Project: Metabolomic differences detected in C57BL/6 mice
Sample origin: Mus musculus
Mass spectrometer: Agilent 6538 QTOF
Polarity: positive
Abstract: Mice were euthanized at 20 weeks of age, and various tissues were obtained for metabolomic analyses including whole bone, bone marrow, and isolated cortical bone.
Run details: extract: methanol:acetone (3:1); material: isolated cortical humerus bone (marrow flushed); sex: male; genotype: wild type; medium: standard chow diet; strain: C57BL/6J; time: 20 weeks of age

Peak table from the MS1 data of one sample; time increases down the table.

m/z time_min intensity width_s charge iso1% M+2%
347.158 2.23 2.4e3 14 - - -
474.305 2.23 2.4e3 5 - - -
864.841 2.23 2.4e3 20 - - -
518.833 2.23 2.3e3 12 - - -
468.295 2.23 2.2e3 8 - - -
178.140 2.23 2.1e3 29 - - -
490.807 2.23 1.9e3 7 - - -
514.303 2.23 1.5e3 11 - - -
954.812 2.23 1.2e3 14 - - -
991.604 2.26 6.8e3 31 1 51 23
396.904 2.26 5.6e3 10 - - -
518.215 2.26 4.5e3 18 - - -
388.935 2.26 3.5e3 20 - - -
483.300 2.26 3.1e3 15 - - -
363.195 2.26 3.0e3 11 - - -
933.822 2.26 2.2e3 30 - - -
247.108 2.26 2.2e3 16 - - -
453.290 2.26 1.8e3 18 - - -
372.943 2.26 1.7e3 15 - - -
140.103 2.26 1.4e3 37 - - -
903.819 2.26 1.3e3 20 - - -
432.267 2.28 7.4e3 27 2 59 -
641.331 2.28 6.4e3 8 - - -
101.058 2.28 4.4e3 34 - - -
549.869 2.28 3.7e3 11 - - -
660.881 2.28 3.2e3 16 - - -
677.877 2.28 2.6e3 10 - - -
393.164 2.28 2.5e3 12 - - -
745.855 2.28 2.5e3 20 - - -
609.888 2.28 2.4e3 22 - - -
711.442 2.28 2.2e3 23 - - -
1035.594 2.28 2.2e3 14 1 60 -
425.253 2.28 1.9e3 10 - - -
686.443 2.28 1.8e3 16 - - -
325.940 2.28 1.7e3 11 - - -
295.147 2.28 1.7e3 20 - - -
379.913 2.30 7.5e3 14 - - -
121.102 2.30 6.0e3 31 - - -
592.891 2.30 3.5e3 14 - - -
151.117 2.30 3.3e3 8 - - -
421.232 2.30 3.0e3 19 - - -
379.188 2.30 2.9e3 16 - - -
906.802 2.30 2.4e3 11 - - -
550.620 2.30 2.1e3 15 - - -
405.171 2.30 2.1e3 19 - - -
769.480 2.30 2.1e3 33 - - -
657.416 2.30 2.0e3 12 - - -
762.847 2.30 1.6e3 10 - - -
1000.667 2.30 1.5e3 5 - - -
556.848 2.30 1.5e3 15 - - -
1034.795 2.30 1.5e3 18 - - -
971.798 2.30 1.3e3 7 - - -
581.354 2.32 3.6e3 12 - - -
371.159 2.32 3.1e3 20 - - -
796.857 2.32 3.0e3 19 - - -
575.908 2.32 2.6e3 10 - - -
347.164 2.32 2.0e3 12 - - -
653.401 2.32 1.9e3 33 - - -
1000.818 2.32 1.8e3 14 - - -
949.818 2.32 1.7e3 23 1 94 -
576.902 2.32 1.6e3 26 - - -
886.827 2.32 1.6e3 11 - - -
984.816 2.32 1.6e3 25 - - -
983.818 2.32 1.5e3 16 - - -
511.830 2.35 5.2e3 15 2 86 -
240.963 2.35 3.9e3 23 - - -
566.880 2.35 3.6e3 22 - - -
496.827 2.35 2.5e3 18 - - -
252.965 2.35 2.5e3 14 - - -
361.144 2.35 2.4e3 38 - - -
932.824 2.35 1.9e3 27 - - -
1085.783 2.35 1.8e3 11 - - -
311.923 2.37 6.5e3 33 - - -
498.316 2.37 5.2e3 15 - - -
567.294 2.37 4.3e3 23 - - -
198.121 2.37 4.3e3 30 - - -
573.815 2.37 3.2e3 11 - - -
461.913 2.37 2.4e3 19 - - -
780.857 2.37 2.2e3 12 - - -
360.357 2.37 2.2e3 10 - - -
570.363 2.37 2.1e3 11 2 86 -
813.842 2.37 2.0e3 14 - - -
881.830 2.37 1.9e3 33 - - -
869.570 2.37 1.8e3 7 - - -
559.913 2.37 1.7e3 27 - - -
1107.771 2.37 1.3e3 11 - - -
561.239 2.39 6.5e3 18 1 32 -
641.323 2.39 6.4e3 8 1 36 -
200.950 2.39 6.4e3 15 - - -
787.831 2.39 5.5e3 18 - - -
321.148 2.39 4.1e3 15 - - -
991.785 2.39 3.3e3 14 - - -
170.078 2.39 3.3e3 16 - - -
437.867 2.39 3.1e3 27 - - -
478.906 2.39 2.9e3 14 - - -
599.378 2.39 2.8e3 20 - - -
482.803 2.39 2.6e3 8 - - -
407.217 2.39 2.6e3 11 - - -
930.600 2.39 2.5e3 11 - - -
336.925 2.39 2.5e3 8 - - -
